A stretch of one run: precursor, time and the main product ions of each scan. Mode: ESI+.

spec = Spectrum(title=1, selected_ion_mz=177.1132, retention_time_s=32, peakList={81.070: 4, 91.038: 7, 96.088: 5, 97.063: 31, 99.002: 5, 100.048: 7, 106.996: 4, 126.046: 9, 127.016: 5, 136.930: 5, 141.092: 100, 142.010: 7, 151.041: 4, 154.938: 5, 158.088: 6, 159.056: 8, 159.093: 4, 162.018: 4, 162.947: 4, 166.041: 5, 177.110: 8})

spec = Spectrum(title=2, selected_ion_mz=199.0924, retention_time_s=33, peakList={83.049: 8, 99.043: 8, 113.062: 9, 137.016: 8, 138.074: 11, 139.087: 8, 145.019: 9, 145.046: 11, 149.058: 21, 153.046: 13, 156.070: 9, 163.065: 9, 163.080: 15, 173.114: 13, 175.041: 8, 176.072: 9, 178.048: 11, 181.054: 14, 183.069: 8, 187.044: 10, 193.035: 8, 199.093: 100})

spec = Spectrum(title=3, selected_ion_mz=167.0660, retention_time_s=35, peakList={78.040: 7, 81.034: 4, 84.958: 13, 91.044: 4, 102.976: 3, 103.056: 3, 106.038: 3, 107.049: 5, 109.065: 8, 118.027: 4, 120.081: 26, 121.068: 4, 125.058: 4, 125.984: 5, 126.986: 3, 131.051: 8, 136.093: 6, 143.998: 4, 146.040: 3, 151.094: 5, 152.040: 4, 167.068: 100})

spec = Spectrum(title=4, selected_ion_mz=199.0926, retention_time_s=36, peakList={95.048: 10, 99.042: 15, 100.048: 6, 106.028: 8, 109.053: 6, 110.078: 7, 111.041: 10, 113.061: 13, 114.070: 8, 138.054: 7, 138.091: 22, 152.061: 7, 153.093: 17, 153.123: 7, 163.078: 10, 163.109: 7, 171.032: 10, 176.080: 7, 181.083: 33, 194.012: 8, 197.067: 8, 199.094: 100})

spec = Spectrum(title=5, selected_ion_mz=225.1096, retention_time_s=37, peakList={98.035: 7, 122.095: 13, 144.034: 6, 151.152: 8, 153.094: 5, 161.073: 7, 163.037: 5, 172.987: 6, 178.085: 10, 183.128: 7, 190.064: 6, 191.071: 8, 191.096: 6, 194.983: 9, 195.967: 7, 205.049: 7, 207.127: 8, 208.135: 15, 208.179: 6, 209.039: 6, 209.100: 5, 225.109: 100})

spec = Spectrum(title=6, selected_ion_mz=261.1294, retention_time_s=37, peakList={87.045: 4, 98.987: 4, 110.072: 5, 113.022: 5, 134.059: 8, 135.077: 4, 140.024: 6, 142.940: 6, 153.090: 5, 157.080: 4, 170.012: 5, 178.083: 5, 182.056: 11, 189.077: 6, 198.166: 4, 199.062: 5, 205.054: 4, 212.070: 6, 213.038: 4, 244.091: 5, 248.072: 5, 261.131: 100})

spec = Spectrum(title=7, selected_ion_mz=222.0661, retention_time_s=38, peakList={90.052: 30, 99.038: 24, 103.038: 25, 109.062: 17, 123.074: 25, 135.045: 21, 154.948: 16, 158.056: 17, 169.058: 20, 173.003: 16, 176.069: 22, 176.118: 15, 178.086: 55, 185.080: 28, 186.086: 100, 188.087: 18, 200.038: 28, 201.028: 22, 204.062: 25, 204.105: 24, 204.137: 18, 214.082: 24})

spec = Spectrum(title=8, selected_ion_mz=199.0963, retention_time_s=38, peakList={99.042: 8, 110.012: 11, 119.015: 9, 119.934: 8, 123.045: 8, 127.013: 9, 128.030: 9, 135.945: 7, 139.040: 7, 139.075: 11, 139.109: 7, 140.046: 16, 141.059: 9, 146.959: 7, 151.076: 7, 155.068: 18, 157.083: 7, 157.138: 11, 181.079: 12, 183.102: 9, 189.053: 7, 199.094: 100})

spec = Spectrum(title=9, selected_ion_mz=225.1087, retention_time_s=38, peakList={103.077: 6, 108.036: 8, 132.087: 5, 137.019: 7, 137.064: 9, 137.091: 4, 147.037: 8, 152.052: 6, 153.010: 6, 153.091: 7, 160.072: 6, 161.058: 12, 167.066: 7, 177.039: 6, 177.954: 5, 178.084: 14, 180.064: 11, 192.101: 8, 195.965: 11, 201.110: 11, 219.105: 6, 225.111: 100})

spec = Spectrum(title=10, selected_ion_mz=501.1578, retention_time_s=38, peakList={133.065: 10, 169.087: 9, 181.091: 8, 197.050: 8, 207.034: 9, 209.071: 8, 223.135: 19, 239.092: 10, 241.101: 8, 242.065: 8, 243.037: 12, 277.051: 11, 290.128: 12, 299.146: 12, 309.116: 11, 351.101: 8, 357.121: 9, 366.161: 8, 373.121: 8, 374.090: 12, 411.138: 10, 501.155: 100})

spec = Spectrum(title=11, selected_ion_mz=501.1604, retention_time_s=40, peakList={153.021: 6, 167.082: 8, 168.025: 6, 181.009: 7, 187.969: 6, 221.060: 7, 223.050: 9, 237.037: 6, 239.099: 7, 240.110: 7, 254.921: 6, 285.138: 8, 289.089: 7, 299.106: 7, 317.081: 22, 317.111: 12, 318.080: 6, 325.126: 8, 420.118: 8, 462.230: 6, 477.880: 9, 501.157: 100})

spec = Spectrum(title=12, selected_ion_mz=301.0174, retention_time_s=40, peakList={89.062: 3, 99.045: 4, 108.068: 5, 114.104: 5, 146.025: 4, 161.094: 4, 181.053: 4, 184.072: 5, 185.080: 16, 186.090: 26, 187.093: 7, 204.030: 9, 205.038: 3, 221.058: 100, 222.064: 14, 223.055: 8, 259.059: 6, 265.143: 4, 267.123: 4, 293.095: 4, 299.145: 11, 301.015: 10})

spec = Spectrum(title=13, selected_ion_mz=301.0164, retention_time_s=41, peakList={97.066: 5, 109.020: 5, 122.059: 5, 141.095: 5, 142.048: 5, 159.074: 8, 171.069: 5, 172.943: 5, 184.068: 6, 184.986: 5, 185.080: 24, 186.088: 28, 202.046: 5, 204.031: 12, 219.041: 6, 221.028: 7, 221.059: 100, 222.064: 20, 223.056: 27, 281.139: 7, 283.087: 12, 299.143: 16})

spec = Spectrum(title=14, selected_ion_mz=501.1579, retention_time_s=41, peakList={135.111: 8, 137.064: 13, 174.054: 9, 188.091: 7, 195.064: 7, 199.096: 7, 233.066: 12, 235.053: 8, 243.035: 21, 253.101: 7, 269.142: 8, 281.055: 14, 283.056: 7, 285.078: 8, 300.088: 7, 308.098: 7, 313.989: 10, 350.114: 10, 399.075: 9, 405.144: 7, 470.178: 7, 501.161: 100})

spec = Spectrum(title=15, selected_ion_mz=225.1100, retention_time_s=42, peakList={101.065: 4, 121.099: 4, 129.985: 6, 135.079: 4, 137.021: 4, 137.067: 4, 138.044: 5, 144.989: 3, 145.926: 4, 148.015: 4, 153.038: 7, 154.941: 10, 167.123: 4, 172.958: 3, 186.077: 5, 199.028: 4, 200.066: 10, 206.077: 15, 207.135: 4, 209.100: 4, 222.043: 5, 225.110: 100})

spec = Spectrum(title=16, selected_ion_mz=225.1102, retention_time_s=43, peakList={85.030: 5, 113.011: 4, 123.045: 4, 135.035: 4, 140.033: 3, 153.067: 4, 166.123: 4, 177.078: 4, 179.084: 5, 181.077: 4, 181.136: 4, 188.068: 4, 192.087: 4, 197.039: 4, 206.042: 3, 206.064: 4, 207.056: 5, 207.079: 11, 208.101: 4, 209.131: 5, 215.007: 4, 225.109: 100})

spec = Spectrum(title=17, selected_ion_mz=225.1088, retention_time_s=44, peakList={122.066: 5, 133.032: 4, 152.062: 4, 156.030: 6, 156.145: 5, 163.072: 5, 180.104: 8, 181.037: 4, 189.105: 4, 192.031: 5, 193.019: 7, 201.974: 6, 203.028: 4, 205.012: 8, 206.078: 8, 206.123: 8, 207.068: 6, 208.132: 5, 209.079: 5, 209.145: 11, 210.048: 6, 225.109: 100})

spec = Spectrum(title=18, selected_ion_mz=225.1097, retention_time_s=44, peakList={113.011: 4, 120.086: 4, 134.069: 4, 149.062: 4, 151.104: 3, 161.061: 4, 164.061: 3, 168.070: 7, 175.062: 4, 177.047: 5, 185.094: 4, 189.127: 4, 206.051: 3, 206.082: 11, 207.097: 4, 215.056: 8, 225.108: 100})

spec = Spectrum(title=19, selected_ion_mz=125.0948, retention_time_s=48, peakList={83.048: 5, 83.087: 6, 84.959: 4, 91.045: 4, 97.102: 5, 106.939: 6, 107.086: 10, 110.036: 5, 112.038: 4, 125.095: 100})

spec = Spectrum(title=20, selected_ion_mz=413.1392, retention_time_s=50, peakList={125.102: 8, 181.051: 7, 182.085: 8, 183.097: 17, 191.072: 6, 216.097: 7, 225.062: 6, 225.112: 7, 235.063: 8, 236.056: 6, 250.083: 10, 251.040: 11, 251.087: 9, 253.099: 10, 255.057: 7, 259.084: 11, 265.057: 7, 308.140: 6, 322.086: 8, 384.147: 7, 395.136: 8, 413.141: 100})

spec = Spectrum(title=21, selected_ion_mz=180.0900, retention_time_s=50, peakList={85.062: 4, 116.002: 8, 118.045: 26, 125.095: 5, 127.048: 16, 128.053: 6, 133.018: 6, 138.053: 7, 143.055: 6, 145.047: 6, 151.111: 6, 153.033: 6, 153.067: 6, 155.037: 5, 158.077: 4, 162.071: 6, 168.085: 5, 171.085: 100, 172.088: 5, 173.043: 5, 175.071: 5, 180.091: 77})

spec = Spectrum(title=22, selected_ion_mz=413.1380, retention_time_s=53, peakList={174.063: 7, 174.148: 7, 181.021: 9, 181.080: 18, 183.098: 20, 202.041: 7, 211.075: 8, 219.072: 9, 225.111: 10, 237.073: 11, 252.075: 8, 253.013: 11, 253.100: 7, 255.079: 13, 256.119: 7, 264.092: 8, 265.000: 7, 270.039: 9, 305.107: 7, 329.136: 7, 333.111: 7, 413.140: 100})

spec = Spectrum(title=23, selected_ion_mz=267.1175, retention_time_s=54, peakList={123.117: 10, 125.096: 13, 143.109: 6, 144.104: 7, 167.108: 7, 170.058: 7, 173.061: 9, 175.056: 7, 179.084: 9, 180.091: 22, 181.050: 10, 183.094: 7, 217.073: 7, 223.118: 8, 224.934: 10, 227.022: 6, 240.095: 6, 244.944: 7, 249.132: 6, 253.130: 6, 261.111: 7, 267.118: 100})

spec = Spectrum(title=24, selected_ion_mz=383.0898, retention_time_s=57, peakList={97.027: 10, 129.039: 8, 143.068: 13, 143.118: 11, 150.039: 13, 157.054: 11, 181.082: 20, 183.099: 39, 184.085: 11, 190.050: 9, 205.086: 13, 209.063: 9, 209.120: 8, 211.093: 9, 217.076: 14, 225.107: 100, 233.126: 9, 236.128: 9, 237.029: 8, 238.095: 10, 241.073: 11, 383.095: 64})

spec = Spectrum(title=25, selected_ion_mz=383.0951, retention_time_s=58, peakList={125.043: 7, 127.040: 7, 139.038: 9, 143.114: 7, 163.055: 8, 181.082: 19, 183.096: 27, 185.036: 7, 213.102: 8, 217.058: 8, 221.027: 9, 223.096: 19, 224.097: 6, 225.109: 94, 227.107: 8, 245.037: 8, 249.049: 13, 263.067: 6, 304.087: 8, 305.164: 6, 365.096: 8, 383.096: 100})

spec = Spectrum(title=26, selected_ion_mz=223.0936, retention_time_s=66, peakList={115.038: 9, 123.117: 5, 126.044: 16, 161.050: 5, 175.062: 7, 175.089: 6, 177.008: 8, 179.082: 7, 179.131: 10, 180.050: 5, 185.082: 9, 195.050: 5, 205.086: 5, 207.065: 7, 207.093: 6, 214.082: 6, 217.074: 8, 223.096: 100})

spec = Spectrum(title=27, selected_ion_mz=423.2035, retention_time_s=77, peakList={131.059: 6, 144.108: 4, 146.059: 5, 147.044: 6, 179.029: 5, 205.078: 9, 217.064: 4, 223.094: 100, 225.109: 65, 226.112: 5, 234.100: 5, 239.074: 5, 242.014: 5, 265.069: 8, 265.099: 6, 265.946: 5, 279.122: 5, 291.086: 19, 351.274: 5, 363.159: 6, 407.135: 5, 421.150: 5})

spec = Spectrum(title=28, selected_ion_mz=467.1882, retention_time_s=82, peakList={184.099: 8, 210.024: 10, 223.053: 8, 223.094: 17, 239.030: 9, 243.116: 8, 261.066: 7, 267.081: 13, 267.115: 34, 269.096: 10, 269.138: 13, 277.161: 8, 279.135: 8, 297.098: 10, 307.142: 9, 357.128: 9, 387.081: 10, 397.088: 7, 464.134: 8, 465.177: 14, 465.209: 8, 467.189: 100})

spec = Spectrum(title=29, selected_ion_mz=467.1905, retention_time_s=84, peakList={152.054: 6, 156.082: 6, 223.101: 10, 225.092: 6, 225.112: 7, 227.091: 5, 234.109: 5, 253.061: 6, 257.080: 9, 261.086: 9, 265.041: 6, 265.113: 14, 265.141: 6, 267.124: 25, 268.154: 8, 269.150: 9, 277.143: 7, 297.113: 7, 418.510: 7, 449.178: 10, 465.301: 6, 467.188: 100})

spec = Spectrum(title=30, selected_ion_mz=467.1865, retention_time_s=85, peakList={151.077: 4, 185.047: 5, 195.031: 6, 203.049: 4, 223.092: 11, 232.024: 5, 233.060: 6, 239.104: 5, 263.101: 5, 265.109: 6, 267.121: 25, 271.089: 6, 279.075: 5, 287.021: 5, 344.182: 4, 346.135: 4, 348.149: 4, 353.096: 5, 361.993: 5, 373.118: 5, 419.077: 6, 467.192: 100})

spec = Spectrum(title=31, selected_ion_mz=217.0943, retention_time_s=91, peakList={87.040: 9, 95.084: 5, 99.045: 8, 103.057: 8, 104.069: 7, 114.089: 7, 119.084: 6, 127.074: 18, 129.050: 7, 141.101: 9, 144.080: 100, 145.084: 5, 146.998: 8, 154.121: 7, 165.089: 6, 183.101: 61, 193.003: 12, 195.011: 7, 211.010: 7, 212.033: 8})

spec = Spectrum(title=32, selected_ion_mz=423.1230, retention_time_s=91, peakList={120.078: 9, 123.044: 40, 124.043: 16, 137.057: 12, 138.023: 8, 139.038: 39, 153.069: 7, 161.102: 8, 165.054: 33, 207.067: 7, 223.036: 9, 223.094: 100, 224.095: 30, 225.111: 17, 226.121: 7, 228.087: 10, 254.107: 8, 269.036: 7, 291.088: 96, 292.092: 20, 309.044: 8, 402.034: 7})

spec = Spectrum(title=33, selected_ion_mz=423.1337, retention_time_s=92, peakList={123.046: 16, 139.039: 58, 140.040: 6, 145.089: 5, 147.044: 6, 152.027: 5, 165.053: 15, 197.982: 4, 207.062: 12, 209.063: 5, 223.092: 66, 224.094: 6, 225.071: 13, 225.109: 6, 265.141: 13, 267.077: 5, 291.087: 100, 292.088: 4, 298.072: 5, 322.190: 5, 388.188: 5, 423.131: 6})

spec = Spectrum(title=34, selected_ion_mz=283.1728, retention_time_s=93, peakList={89.055: 33, 90.062: 24, 133.086: 100, 134.086: 15, 166.086: 12, 170.048: 11, 171.097: 9, 177.111: 57, 183.109: 9, 187.059: 9, 195.121: 14, 223.074: 9, 223.097: 9, 225.096: 9, 229.108: 14, 246.070: 11, 253.082: 9, 265.139: 37, 267.048: 11, 267.128: 10, 272.086: 9, 277.058: 9})

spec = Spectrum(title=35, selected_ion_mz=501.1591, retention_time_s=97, peakList={91.039: 8, 135.072: 8, 145.046: 7, 191.150: 8, 215.080: 10, 229.122: 10, 239.077: 10, 257.043: 7, 257.072: 8, 281.127: 7, 283.131: 9, 292.052: 7, 299.064: 8, 299.144: 10, 309.238: 9, 317.070: 7, 317.107: 8, 358.110: 9, 379.068: 9, 381.215: 9, 499.205: 11, 501.160: 100})

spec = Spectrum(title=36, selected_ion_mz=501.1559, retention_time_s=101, peakList={137.059: 11, 152.061: 3, 181.034: 3, 218.037: 3, 219.051: 3, 221.079: 4, 247.134: 3, 268.073: 4, 270.820: 3, 273.034: 4, 283.146: 7, 297.136: 5, 317.074: 4, 349.123: 3, 355.082: 3, 358.088: 3, 421.152: 5, 423.162: 3, 435.157: 4, 485.149: 3, 499.133: 10, 501.154: 100})

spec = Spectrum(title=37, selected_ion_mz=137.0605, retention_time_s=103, peakList={91.056: 9, 120.043: 6, 122.038: 18, 137.059: 100})

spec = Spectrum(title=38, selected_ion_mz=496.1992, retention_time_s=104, peakList={137.061: 23, 153.055: 15, 170.049: 8, 173.012: 9, 185.081: 100, 186.085: 18, 187.087: 11, 195.075: 9, 197.086: 10, 220.149: 9, 237.109: 12, 239.136: 11, 242.122: 8, 266.147: 8, 275.102: 11, 281.121: 14, 295.110: 8, 299.118: 10, 337.115: 11, 348.132: 8, 355.141: 9, 442.240: 10})

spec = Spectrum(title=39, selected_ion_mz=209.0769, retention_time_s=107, peakList={121.060: 6, 128.030: 5, 131.070: 5, 135.103: 5, 149.171: 8, 151.073: 12, 151.109: 4, 152.068: 4, 153.089: 12, 159.056: 9, 165.120: 5, 167.065: 5, 174.055: 4, 184.968: 6, 187.031: 5, 191.093: 6, 191.123: 5, 192.040: 4, 194.056: 8, 196.068: 7, 201.186: 8, 209.078: 100})

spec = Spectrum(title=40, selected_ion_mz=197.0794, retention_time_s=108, peakList={93.032: 6, 109.027: 11, 119.054: 11, 125.054: 21, 133.101: 15, 142.051: 11, 149.056: 16, 151.040: 100, 151.071: 11, 151.096: 7, 152.051: 9, 152.078: 12, 153.048: 9, 157.090: 8, 163.166: 7, 165.049: 6, 175.072: 11, 179.070: 43, 179.105: 7, 180.142: 10, 189.035: 10, 197.077: 41})

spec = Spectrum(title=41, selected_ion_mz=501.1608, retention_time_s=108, peakList={137.058: 14, 162.085: 3, 170.087: 2, 185.049: 2, 187.090: 2, 209.042: 2, 213.092: 2, 230.131: 2, 241.144: 6, 251.122: 3, 265.105: 4, 268.078: 2, 283.156: 3, 301.088: 2, 330.109: 2, 339.092: 2, 361.125: 3, 365.125: 2, 373.136: 2, 498.243: 3, 499.200: 3, 501.157: 100})

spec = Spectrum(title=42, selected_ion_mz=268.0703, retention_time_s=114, peakList={97.064: 100, 109.027: 50, 111.032: 58, 149.093: 50, 155.108: 58, 161.105: 63, 163.126: 58, 169.026: 53, 176.998: 55, 180.083: 74, 185.010: 68, 191.031: 74, 200.041: 79, 207.108: 55, 211.051: 71, 223.145: 55, 229.063: 66, 239.091: 68, 247.043: 63, 250.077: 61, 250.118: 66, 262.071: 84})

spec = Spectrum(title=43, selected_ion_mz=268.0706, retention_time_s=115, peakList={99.045: 60, 119.061: 50, 121.062: 48, 144.976: 58, 145.053: 60, 153.057: 63, 161.091: 67, 163.061: 52, 165.088: 50, 181.085: 58, 184.004: 52, 185.015: 60, 190.102: 100, 209.045: 50, 224.020: 48, 228.069: 48, 237.143: 50, 249.078: 60, 251.075: 50, 252.167: 48, 259.068: 73, 268.072: 63})

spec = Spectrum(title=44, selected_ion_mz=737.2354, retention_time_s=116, peakList={151.035: 10, 185.049: 9, 186.082: 12, 208.056: 17, 263.091: 12, 283.051: 12, 288.053: 9, 304.096: 9, 306.979: 10, 351.095: 16, 352.086: 10, 367.113: 16, 414.874: 10, 479.063: 10, 494.691: 11, 498.147: 100, 498.655: 43, 501.160: 39, 517.129: 12, 555.251: 10, 557.257: 10, 732.807: 11})

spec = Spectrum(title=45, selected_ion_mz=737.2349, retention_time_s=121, peakList={158.988: 5, 183.067: 4, 185.079: 32, 227.087: 7, 244.152: 4, 268.066: 6, 295.066: 4, 340.090: 10, 386.109: 6, 403.086: 4, 453.134: 7, 461.178: 4, 475.148: 4, 498.150: 100, 498.652: 65, 499.156: 38, 499.657: 6, 501.155: 19, 517.121: 19, 517.188: 4, 535.144: 6, 589.151: 4})

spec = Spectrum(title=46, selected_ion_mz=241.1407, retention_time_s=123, peakList={84.043: 7, 123.080: 29, 134.105: 7, 135.088: 12, 137.061: 8, 163.077: 9, 165.089: 8, 168.117: 12, 181.128: 9, 183.069: 5, 188.027: 5, 194.088: 11, 195.065: 9, 205.086: 6, 207.059: 9, 207.136: 6, 223.072: 11, 223.141: 10, 223.161: 8, 224.128: 6, 233.105: 10, 241.139: 100})

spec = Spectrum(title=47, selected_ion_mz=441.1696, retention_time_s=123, peakList={136.050: 9, 141.058: 10, 167.023: 14, 185.044: 26, 201.033: 9, 204.055: 10, 215.116: 9, 221.046: 9, 241.140: 14, 253.142: 14, 255.116: 15, 313.078: 10, 323.111: 11, 336.133: 10, 345.025: 10, 356.140: 16, 359.122: 9, 370.139: 13, 377.156: 11, 439.140: 10, 439.199: 19, 441.169: 100})

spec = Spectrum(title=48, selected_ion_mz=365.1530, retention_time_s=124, peakList={107.073: 4, 134.055: 3, 139.045: 3, 139.078: 3, 153.089: 4, 183.096: 3, 201.110: 4, 207.027: 3, 229.084: 4, 237.023: 4, 237.045: 3, 257.122: 3, 258.134: 7, 265.128: 4, 277.133: 3, 287.105: 4, 305.155: 25, 306.147: 4, 306.173: 5, 350.093: 4, 363.162: 100, 365.156: 38})

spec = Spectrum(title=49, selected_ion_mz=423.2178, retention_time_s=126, peakList={106.026: 3, 140.047: 4, 153.085: 3, 175.121: 4, 184.073: 3, 201.131: 3, 209.070: 7, 210.088: 3, 225.113: 3, 237.114: 7, 241.139: 10, 242.038: 3, 261.057: 3, 288.142: 3, 291.758: 3, 342.136: 3, 345.144: 3, 353.100: 3, 361.183: 4, 421.171: 4, 421.200: 5, 423.219: 100})

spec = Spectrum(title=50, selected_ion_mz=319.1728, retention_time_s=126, peakList={97.027: 6, 116.021: 5, 125.061: 9, 135.119: 6, 137.059: 5, 141.093: 10, 163.072: 7, 169.053: 7, 171.048: 6, 173.133: 5, 179.072: 7, 182.148: 6, 195.068: 6, 209.009: 6, 215.066: 9, 219.095: 8, 229.024: 8, 239.069: 5, 240.150: 5, 267.090: 6, 317.153: 11, 319.175: 100})

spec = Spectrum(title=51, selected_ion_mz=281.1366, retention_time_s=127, peakList={84.081: 7, 87.044: 8, 110.058: 7, 123.082: 9, 141.031: 8, 153.044: 8, 155.071: 7, 167.055: 6, 174.035: 7, 195.066: 6, 213.047: 6, 219.103: 8, 235.101: 6, 236.089: 8, 238.141: 7, 247.048: 7, 252.075: 10, 259.061: 7, 261.131: 9, 263.096: 7, 265.141: 17, 281.134: 100})

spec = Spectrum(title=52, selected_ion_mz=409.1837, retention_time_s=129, peakList={97.022: 2, 193.059: 2, 197.063: 2, 209.062: 2, 209.107: 3, 223.092: 5, 225.048: 4, 226.112: 2, 227.078: 3, 239.123: 2, 241.013: 3, 264.178: 2, 270.110: 2, 303.099: 2, 319.183: 2, 333.081: 2, 338.093: 2, 353.124: 2, 391.193: 18, 406.676: 4, 407.189: 17, 409.185: 100})

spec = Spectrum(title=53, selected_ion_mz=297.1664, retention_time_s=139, peakList={95.045: 5, 116.060: 4, 129.092: 5, 165.089: 5, 167.146: 5, 171.060: 5, 174.097: 5, 187.073: 4, 197.028: 6, 209.124: 5, 219.106: 10, 231.010: 4, 233.108: 4, 245.170: 7, 251.142: 4, 252.019: 5, 274.074: 5, 280.110: 6, 283.085: 5, 295.121: 7, 295.155: 15, 297.167: 100})

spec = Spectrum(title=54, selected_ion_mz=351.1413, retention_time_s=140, peakList={111.071: 10, 113.094: 8, 136.040: 8, 136.074: 9, 151.037: 8, 162.994: 8, 164.039: 9, 182.991: 10, 191.115: 8, 196.051: 10, 199.112: 9, 202.130: 9, 213.076: 8, 228.958: 12, 245.088: 9, 269.109: 11, 276.131: 11, 277.179: 10, 334.110: 10, 349.127: 10, 349.205: 8, 351.143: 100})

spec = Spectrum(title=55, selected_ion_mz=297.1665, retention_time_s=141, peakList={85.029: 10, 91.034: 4, 93.069: 4, 118.066: 4, 131.089: 5, 144.058: 5, 149.064: 4, 152.063: 4, 161.053: 4, 165.085: 4, 178.058: 4, 185.060: 6, 191.108: 7, 193.139: 4, 195.029: 6, 203.072: 16, 242.139: 4, 245.112: 8, 250.071: 4, 279.160: 7, 281.169: 6, 297.167: 100})

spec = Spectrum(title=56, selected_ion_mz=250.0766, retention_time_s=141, peakList={81.067: 25, 98.974: 50, 107.047: 66, 116.985: 24, 125.020: 27, 125.094: 23, 133.051: 27, 135.078: 23, 136.049: 21, 151.162: 74, 156.074: 23, 158.990: 30, 160.996: 22, 171.020: 37, 172.054: 26, 182.075: 25, 184.061: 33, 193.063: 100, 194.004: 24, 219.006: 24, 223.059: 24, 237.026: 26})

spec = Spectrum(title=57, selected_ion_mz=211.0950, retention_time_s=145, peakList={81.068: 6, 85.071: 9, 96.047: 8, 98.065: 7, 107.077: 5, 110.039: 9, 110.071: 6, 113.059: 5, 119.084: 7, 135.080: 6, 136.089: 9, 139.052: 7, 153.087: 6, 157.088: 6, 167.067: 15, 169.086: 6, 175.037: 8, 186.032: 8, 186.997: 5, 193.080: 6, 193.120: 5, 211.096: 100})

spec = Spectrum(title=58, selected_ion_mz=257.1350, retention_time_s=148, peakList={96.043: 6, 109.063: 7, 112.081: 10, 116.079: 7, 132.057: 9, 138.981: 6, 154.985: 6, 163.113: 7, 169.087: 6, 172.020: 6, 174.076: 7, 177.088: 6, 180.069: 7, 200.098: 8, 217.033: 6, 233.042: 7, 235.050: 6, 237.151: 7, 239.162: 11, 247.119: 10, 251.092: 7, 257.137: 100})

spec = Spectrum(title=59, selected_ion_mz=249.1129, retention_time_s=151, peakList={129.068: 5, 139.053: 5, 143.078: 4, 145.062: 4, 146.070: 5, 157.065: 6, 159.081: 11, 161.060: 9, 163.027: 4, 170.072: 5, 183.078: 5, 187.073: 5, 188.078: 3, 189.053: 6, 190.061: 4, 203.069: 5, 204.079: 8, 205.090: 6, 221.116: 4, 227.105: 12, 231.104: 7, 249.114: 100})

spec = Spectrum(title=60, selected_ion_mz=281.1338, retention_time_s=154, peakList={107.082: 5, 111.059: 5, 112.041: 9, 135.119: 6, 139.036: 6, 160.083: 6, 179.068: 5, 189.089: 5, 190.075: 5, 193.115: 5, 199.111: 6, 207.104: 8, 211.072: 8, 217.076: 7, 219.137: 5, 237.098: 5, 256.091: 6, 263.123: 5, 265.111: 8, 265.152: 6, 279.138: 7, 281.134: 100})
